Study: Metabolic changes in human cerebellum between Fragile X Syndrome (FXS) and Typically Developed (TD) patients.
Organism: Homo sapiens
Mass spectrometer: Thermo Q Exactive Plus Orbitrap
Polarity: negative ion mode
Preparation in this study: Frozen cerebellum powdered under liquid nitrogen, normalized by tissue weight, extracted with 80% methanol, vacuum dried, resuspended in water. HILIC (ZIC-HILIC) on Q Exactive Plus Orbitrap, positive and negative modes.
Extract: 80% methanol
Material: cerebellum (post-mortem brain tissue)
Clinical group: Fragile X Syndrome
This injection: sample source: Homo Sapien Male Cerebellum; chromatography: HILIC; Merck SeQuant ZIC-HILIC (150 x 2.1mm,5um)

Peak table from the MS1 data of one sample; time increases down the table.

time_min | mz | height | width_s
9.10 | 337.797 | 3.5e4 | 18
9.10 | 372.964 | 3.5e4 | 10
9.10 | 213.149 | 2.9e4 | 60
9.10 | 155.070 | 2.8e4 | 18
9.10 | 225.186 | 2.2e4 | 10
9.13 | 426.023 | 4.7e4 | 13
9.13 | 113.060 | 3.5e4 | 86
9.13 | 109.941 | 2.7e4 | 77
9.13 | 295.020 | 2.1e4 | 10
9.15 | 194.876 | 2.7e4 | 26
9.15 | 294.831 | 2.5e4 | 28
9.15 | 274.042 | 2.3e4 | 12
9.18 | 138.940 | 2.3e4 | 34
9.18 | 201.113 | 1.8e4 | 18
9.18 | 342.798 | 1.7e4 | 41
9.18 | 487.101 | 2.9e4 | 10
9.20 | 100.984 | 1.7e5 | 48
9.20 | 92.928 | 1.6e5 | 18
9.20 | 107.035 | 9.4e4 | 4
9.20 | 133.013 | 7.5e4 | 12
9.20 | 116.923 | 3.3e4 | 6
9.20 | 138.019 | 2.1e4 | 6
9.20 | 156.066 | 1.8e4 | 29
9.20 | 261.038 | 3.1e4 | 8
9.20 | 247.094 | 2.1e4 | 13
9.22 | 240.888 | 5.9e4 | 34
9.22 | 162.959 | 5.5e4 | 26
9.22 | 122.966 | 5.1e4 | 42
9.22 | 99.007 | 4.1e4 | 16
9.22 | 274.105 | 3.9e4 | 10
9.22 | 97.039 | 3.4e4 | 25
9.22 | 182.864 | 3.2e4 | 26
9.22 | 140.965 | 2.8e4 | 22
9.22 | 215.906 | 2.4e4 | 22
9.22 | 230.841 | 2.1e4 | 7
9.22 | 148.923 | 2.0e4 | 6
9.25 | 156.920 | 5.1e4 | 37
9.25 | 216.869 | 5.1e4 | 37
9.25 | 230.114 | 4.6e4 | 10
9.25 | 136.918 | 3.9e4 | 18
9.25 | 340.125 | 3.2e4 | 64
9.25 | 230.851 | 2.4e4 | 31
9.25 | 220.887 | 2.3e4 | 13
9.25 | 162.913 | 2.1e4 | 6
9.25 | 174.905 | 2.0e4 | 15
9.25 | 136.039 | 1.8e4 | 12
9.25 | 142.050 | 1.8e4 | 20
9.27 | 91.930 | 9.7e4 | 88
9.27 | 606.075 | 4.8e4 | 13
9.27 | 234.839 | 4.8e4 | 39
9.27 | 243.099 | 3.3e4 | 11
9.27 | 166.858 | 2.8e4 | 34
9.27 | 186.114 | 2.2e4 | 12
9.27 | 306.860 | 2.0e4 | 29
9.30 | 83.024 | 1.3e5 | 13
9.30 | 200.895 | 7.1e4 | 40
9.30 | 129.018 | 5.7e4 | 9
9.30 | 204.913 | 5.6e4 | 37
9.30 | 130.040 | 3.4e4 | 10
9.30 | 111.055 | 3.0e4 | 19
9.30 | 174.915 | 2.4e4 | 20
9.30 | 184.061 | 2.2e4 | 9
9.30 | 190.848 | 2.1e4 | 28
9.30 | 82.960 | 2.0e4 | 35
9.30 | 244.875 | 1.9e4 | 41
9.32 | 256.862 | 3.5e4 | 34
9.32 | 178.933 | 2.8e4 | 22
9.32 | 188.939 | 2.7e4 | 26
9.32 | 168.990 | 2.5e4 | 9
9.32 | 302.022 | 1.9e4 | 37
9.35 | 258.039 | 5.5e4 | 9
9.35 | 116.923 | 3.1e4 | 13
9.35 | 182.931 | 2.8e4 | 25
9.35 | 214.908 | 2.6e4 | 28
9.35 | 180.957 | 2.1e4 | 18
9.35 | 184.967 | 1.9e4 | 48
9.37 | 164.863 | 3.6e4 | 34
9.37 | 130.925 | 3.0e4 | 35
9.37 | 253.050 | 2.2e4 | 9
9.37 | 191.107 | 2.0e4 | 6
9.37 | 113.034 | 1.8e4 | 15
9.40 | 92.928 | 2.0e5 | 23
9.40 | 138.909 | 6.0e4 | 47
9.40 | 190.858 | 5.1e4 | 37
9.40 | 202.890 | 3.6e4 | 40
9.40 | 116.932 | 3.5e4 | 18
9.40 | 199.097 | 3.5e4 | 10
9.40 | 228.932 | 3.3e4 | 19
9.40 | 168.910 | 2.4e4 | 31
9.40 | 90.026 | 2.3e4 | 23
9.40 | 322.834 | 2.0e4 | 29
9.42 | 100.984 | 1.9e5 | 50
9.42 | 163.061 | 5.5e4 | 6
9.42 | 120.056 | 3.9e4 | 9
9.42 | 150.066 | 3.8e4 | 6
9.42 | 214.898 | 3.5e4 | 26
9.42 | 137.035 | 3.1e4 | 58
9.42 | 130.040 | 2.8e4 | 4
9.42 | 138.019 | 2.5e4 | 15
9.42 | 171.040 | 2.4e4 | 10
9.42 | 111.044 | 2.4e4 | 28
9.42 | 144.915 | 2.3e4 | 51
9.42 | 127.039 | 2.1e4 | 16
9.44 | 250.947 | 6.1e4 | 13
9.44 | 206.046 | 4.5e4 | 41
9.44 | 92.024 | 4.4e4 | 7
9.44 | 260.999 | 3.4e4 | 12
9.44 | 192.854 | 2.7e4 | 38
9.44 | 280.880 | 2.0e4 | 4
9.44 | 296.823 | 1.8e4 | 20
9.45 | 239.016 | 1.6e5 | 13
9.45 | 260.089 | 2.1e4 | 12
9.47 | 118.926 | 1.4e5 | 6
9.47 | 252.942 | 2.8e4 | 12
9.47 | 242.883 | 2.8e4 | 22
9.47 | 244.906 | 2.2e4 | 40
9.49 | 78.958 | 8.2e4 | 7
9.49 | 116.923 | 3.1e4 | 9
9.52 | 161.993 | 4.4e4 | 15
9.52 | 202.119 | 2.1e4 | 12
9.54 | 195.905 | 1.6e5 | 120
9.54 | 201.906 | 4.7e4 | 45
9.54 | 196.903 | 4.2e4 | 101
9.54 | 232.130 | 3.4e4 | 9
9.54 | 239.937 | 2.8e4 | 12
9.54 | 191.019 | 2.7e4 | 45
9.54 | 233.078 | 2.4e4 | 16
9.54 | 303.013 | 2.0e4 | 6
9.54 | 162.913 | 1.9e4 | 10
9.57 | 84.008 | 1.8e5 | 42
9.57 | 131.034 | 4.7e4 | 21
9.57 | 235.924 | 2.3e4 | 5
9.57 | 257.922 | 1.7e4 | 13
9.59 | 118.926 | 1.5e5 | 9
9.59 | 213.942 | 4.2e4 | 13
9.59 | 201.986 | 3.7e4 | 13
9.59 | 141.055 | 2.2e4 | 41
9.59 | 217.960 | 2.2e4 | 10
9.59 | 147.028 | 2.2e4 | 6
9.59 | 279.930 | 2.0e4 | 13
9.59 | 267.958 | 1.7e4 | 12
9.61 | 95.984 | 3.7e4 | 207
9.64 | 115.039 | 1.6e5 | 20
9.64 | 91.029 | 6.5e4 | 9
9.64 | 82.028 | 5.5e4 | 7
9.64 | 136.051 | 5.5e4 | 6
9.64 | 92.024 | 5.0e4 | 7
9.64 | 163.061 | 4.7e4 | 10
9.64 | 134.035 | 4.7e4 | 6
9.64 | 74.992 | 4.0e4 | 133
9.64 | 150.066 | 4.0e4 | 16
9.64 | 121.051 | 3.9e4 | 7
9.64 | 124.050 | 3.7e4 | 19
9.64 | 118.040 | 3.3e4 | 6
9.64 | 107.043 | 2.7e4 | 6
9.64 | 177.077 | 2.4e4 | 6
9.64 | 105.045 | 2.3e4 | 6
9.64 | 152.071 | 2.1e4 | 23
9.66 | 120.065 | 1.0e5 | 31
9.66 | 131.034 | 3.5e4 | 7
9.66 | 183.138 | 2.3e4 | 111
9.66 | 140.965 | 1.8e4 | 13
9.66 | 262.964 | 1.8e4 | 7
9.69 | 116.923 | 4.4e4 | 6
9.69 | 103.002 | 3.7e4 | 18
9.69 | 219.062 | 3.3e4 | 13
9.69 | 172.105 | 2.6e4 | 29
9.69 | 115.050 | 2.5e4 | 16
9.69 | 125.060 | 2.3e4 | 23
9.71 | 129.055 | 1.4e5 | 70
9.71 | 170.996 | 6.2e4 | 17
9.71 | 279.012 | 3.6e4 | 10
9.71 | 164.954 | 2.9e4 | 25
9.71 | 342.057 | 2.6e4 | 8
9.71 | 200.173 | 2.6e4 | 10
9.71 | 245.028 | 2.6e4 | 10
9.71 | 231.135 | 2.4e4 | 8
9.71 | 143.034 | 2.1e4 | 29
9.71 | 201.113 | 2.0e4 | 15
9.72 | 355.042 | 2.0e4 | 10
9.74 | 101.060 | 1.4e5 | 23
9.74 | 274.969 | 9.9e4 | 15
9.74 | 225.061 | 6.7e4 | 10
9.74 | 97.028 | 3.7e4 | 7
9.74 | 99.044 | 2.5e4 | 54
9.74 | 314.961 | 2.3e4 | 13
9.74 | 320.946 | 2.1e4 | 10
9.74 | 246.073 | 2.1e4 | 10
9.74 | 82.953 | 2.1e4 | 20
9.74 | 193.035 | 2.0e4 | 13
9.74 | 334.902 | 2.0e4 | 15
9.74 | 374.894 | 1.9e4 | 13
9.74 | 257.005 | 3.6e4 | 12
9.76 | 99.925 | 1.0e5 | 23
9.76 | 296.966 | 8.2e4 | 13
9.76 | 221.060 | 7.1e4 | 12
9.76 | 261.979 | 6.2e4 | 13
9.76 | 324.947 | 4.9e4 | 10
9.76 | 99.007 | 4.4e4 | 19
9.76 | 276.964 | 4.2e4 | 13
9.76 | 141.018 | 3.7e4 | 10
9.76 | 147.028 | 3.7e4 | 9
9.76 | 219.036 | 3.5e4 | 10
9.76 | 322.946 | 3.3e4 | 12
9.76 | 487.000 | 3.0e4 | 9
9.76 | 417.035 | 2.8e4 | 8
9.76 | 437.022 | 2.7e4 | 9
9.76 | 254.982 | 2.7e4 | 11
9.76 | 415.029 | 2.6e4 | 10
9.76 | 219.048 | 2.4e4 | 12
9.76 | 139.006 | 2.3e4 | 9
9.76 | 126.055 | 2.2e4 | 13
9.76 | 323.947 | 2.2e4 | 12
9.76 | 481.001 | 2.1e4 | 9
9.76 | 484.000 | 2.1e4 | 7
9.76 | 241.018 | 2.1e4 | 8
9.76 | 307.003 | 1.9e4 | 6
9.76 | 290.943 | 1.9e4 | 13
9.76 | 159.029 | 1.9e4 | 9
9.76 | 135.029 | 1.8e4 | 9
9.77 | 276.980 | 9.3e4 | 13
9.77 | 276.987 | 9.1e4 | 10
9.77 | 415.041 | 3.9e4 | 10
9.77 | 318.948 | 3.8e4 | 10
9.79 | 234.976 | 1.7e5 | 13
9.79 | 215.032 | 1.3e5 | 10
9.79 | 116.930 | 9.8e4 | 6
9.79 | 241.030 | 8.5e4 | 10
9.79 | 263.039 | 7.6e4 | 10
9.79 | 231.098 | 5.8e4 | 9
9.79 | 125.023 | 4.6e4 | 10
9.79 | 217.029 | 3.4e4 | 12
9.79 | 232.990 | 3.4e4 | 12
9.79 | 253.984 | 3.2e4 | 10
9.79 | 217.012 | 2.9e4 | 12
9.79 | 101.034 | 2.2e4 | 12
9.79 | 242.960 | 2.0e4 | 11
9.79 | 197.154 | 2.0e4 | 9
9.79 | 275.966 | 2.0e4 | 10
9.79 | 252.986 | 4.9e4 | 16
9.79 | 321.947 | 2.5e4 | 13
9.79 | 485.000 | 2.0e4 | 10
9.81 | 133.991 | 1.8e5 | 22
9.81 | 299.015 | 7.3e4 | 10
9.81 | 277.033 | 4.8e4 | 6
9.81 | 318.974 | 3.2e4 | 10
9.81 | 354.935 | 2.4e4 | 12
9.81 | 337.964 | 2.2e4 | 14
9.81 | 326.949 | 2.1e4 | 12
9.81 | 183.102 | 2.0e4 | 58
9.81 | 142.050 | 2.0e4 | 22
9.81 | 332.953 | 3.2e4 | 10
9.81 | 320.997 | 2.2e4 | 13
9.81 | 334.948 | 1.7e4 | 10
9.83 | 260.125 | 2.0e4 | 10
9.86 | 215.936 | 2.1e4 | 10
9.86 | 207.139 | 2.1e4 | 19
9.86 | 259.023 | 7.5e4 | 19
9.88 | 232.939 | 3.9e4 | 7
9.88 | 122.032 | 2.6e4 | 72
9.88 | 259.963 | 2.1e4 | 17
9.88 | 355.188 | 1.9e4 | 19
9.88 | 225.089 | 1.9e4 | 4
9.88 | 116.034 | 1.8e4 | 12
9.89 | 445.054 | 3.5e4 | 9
9.91 | 107.035 | 1.9e5 | 13
9.91 | 148.051 | 5.8e4 | 12
9.91 | 122.035 | 5.1e4 | 9
9.91 | 163.062 | 4.9e4 | 25
9.91 | 91.029 | 4.9e4 | 19
9.91 | 175.062 | 4.0e4 | 6
9.91 | 105.045 | 4.0e4 | 13
9.91 | 134.035 | 3.8e4 | 16
9.91 | 162.066 | 3.3e4 | 10
9.91 | 118.040 | 3.2e4 | 9
9.91 | 107.049 | 2.9e4 | 56
9.91 | 189.077 | 2.6e4 | 9
9.91 | 133.065 | 1.9e4 | 57
9.93 | 132.056 | 1.3e5 | 18
9.93 | 120.056 | 4.6e4 | 39
9.93 | 133.051 | 4.3e4 | 16
9.93 | 121.051 | 3.8e4 | 12
9.93 | 168.102 | 3.5e4 | 41
9.93 | 107.043 | 3.3e4 | 9
9.93 | 289.033 | 2.6e4 | 13
9.93 | 115.050 | 2.1e4 | 16
9.93 | 197.154 | 2.1e4 | 7
9.93 | 108.019 | 2.0e4 | 15
9.93 | 228.089 | 1.9e4 | 6
9.96 | 274.141 | 3.0e4 | 12
9.96 | 220.178 | 2.5e4 | 18
9.96 | 182.864 | 1.9e4 | 7
9.96 | 189.051 | 1.9e4 | 6
9.96 | 90.026 | 1.9e4 | 16
9.98 | 115.039 | 1.4e5 | 10
9.98 | 192.911 | 7.2e4 | 113
9.98 | 111.055 | 2.2e4 | 12
9.98 | 162.913 | 2.0e4 | 29
9.98 | 156.066 | 1.8e4 | 28
10.00 | 308.058 | 3.8e4 | 34
10.00 | 100.003 | 2.2e4 | 82
10.00 | 150.001 | 2.0e4 | 42
10.00 | 210.882 | 1.9e4 | 13
10.00 | 174.946 | 1.9e4 | 20
10.03 | 196.894 | 1.0e5 | 47
10.03 | 118.950 | 6.0e4 | 31
10.03 | 194.946 | 4.6e4 | 25
10.03 | 116.923 | 3.3e4 | 7
10.03 | 112.050 | 2.6e4 | 50
10.03 | 180.951 | 2.2e4 | 16
10.03 | 220.899 | 2.1e4 | 11
10.03 | 129.018 | 2.1e4 | 15
10.03 | 560.141 | 2.0e4 | 12
10.03 | 125.034 | 1.9e4 | 23
10.03 | 233.908 | 1.9e4 | 13
10.03 | 170.118 | 1.8e4 | 9
10.03 | 158.089 | 1.8e4 | 6
10.03 | 286.013 | 1.8e4 | 37
10.05 | 170.899 | 8.9e4 | 57
10.05 | 216.928 | 5.9e4 | 34
10.05 | 210.892 | 3.6e4 | 32
10.05 | 176.935 | 3.0e4 | 22
10.05 | 138.940 | 2.4e4 | 12
10.05 | 250.866 | 2.2e4 | 22
10.08 | 115.039 | 1.4e5 | 12
10.08 | 158.943 | 6.4e4 | 54
10.08 | 110.024 | 2.5e4 | 75
10.08 | 186.114 | 2.4e4 | 9
10.08 | 174.917 | 2.3e4 | 19
10.08 | 227.129 | 1.8e4 | 12
10.10 | 101.060 | 1.4e5 | 32
10.10 | 123.044 | 1.3e5 | 383
10.10 | 136.961 | 3.6e4 | 37
10.10 | 171.897 | 2.7e4 | 23
10.10 | 113.034 | 2.6e4 | 7
10.10 | 135.029 | 2.3e4 | 13
10.10 | 272.848 | 2.3e4 | 26
10.10 | 127.039 | 2.0e4 | 7
10.10 | 130.925 | 1.9e4 | 13
10.10 | 201.113 | 1.9e4 | 32
10.10 | 187.133 | 1.8e4 | 13
10.10 | 182.931 | 1.8e4 | 18
10.13 | 214.879 | 3.5e4 | 37
10.13 | 214.908 | 2.0e4 | 12
10.13 | 565.049 | 3.7e4 | 12
10.15 | 172.894 | 4.2e4 | 37
10.15 | 236.887 | 3.4e4 | 28
10.15 | 93.016 | 1.9e4 | 16
10.15 | 276.865 | 1.8e4 | 23
10.17 | 224.916 | 3.5e4 | 33
10.17 | 116.931 | 3.4e4 | 7
10.17 | 152.071 | 2.2e4 | 35
10.17 | 137.939 | 1.7e4 | 9
10.20 | 148.051 | 5.4e4 | 10
10.20 | 136.051 | 5.2e4 | 12
10.20 | 122.035 | 4.6e4 | 6
10.20 | 137.035 | 3.9e4 | 26
10.20 | 107.024 | 2.4e4 | 6
10.20 | 96.976 | 2.2e4 | 53
10.20 | 210.882 | 2.0e4 | 7
10.22 | 362.051 | 3.8e4 | 10
10.22 | 220.101 | 2.2e4 | 4
10.22 | 74.989 | 2.0e4 | 12
10.22 | 127.039 | 2.0e4 | 19
10.25 | 184.985 | 2.6e4 | 13
10.25 | 124.001 | 2.2e4 | 15
10.25 | 232.874 | 2.1e4 | 18
10.27 | 116.923 | 2.7e4 | 6
10.27 | 147.027 | 2.1e4 | 38
10.30 | 118.926 | 1.3e5 | 7
10.30 | 241.012 | 6.8e4 | 9
10.30 | 186.114 | 2.1e4 | 7
10.30 | 259.023 | 1.9e5 | 11
10.32 | 122.032 | 2.2e4 | 57
10.35 | 91.021 | 2.0e5 | 13
10.35 | 78.958 | 1.8e5 | 7
10.35 | 174.917 | 2.7e4 | 13
10.35 | 99.044 | 2.4e4 | 34
10.35 | 213.143 | 1.8e4 | 12
10.37 | 99.007 | 2.1e4 | 48
10.39 | 481.001 | 7.7e4 | 10
10.39 | 214.859 | 3.6e4 | 18
10.39 | 116.932 | 3.4e4 | 7
10.39 | 218.852 | 2.3e4 | 9
10.40 | 401.061 | 3.7e4 | 10
10.40 | 359.003 | 2.0e4 | 10
10.42 | 151.037 | 1.1e5 | 12
10.42 | 130.032 | 4.0e4 | 10
10.42 | 188.939 | 1.8e4 | 32
10.42 | 138.940 | 1.8e4 | 19
10.42 | 156.066 | 1.7e4 | 13
10.42 | 325.066 | 1.1e5 | 10
10.44 | 217.854 | 7.1e4 | 22
10.44 | 272.883 | 3.3e4 | 22
10.44 | 116.923 | 3.1e4 | 7
10.44 | 425.081 | 3.0e4 | 10
10.44 | 338.795 | 3.0e4 | 15
10.44 | 97.028 | 2.8e4 | 12
10.44 | 140.071 | 2.8e4 | 85
10.44 | 341.039 | 2.7e4 | 9
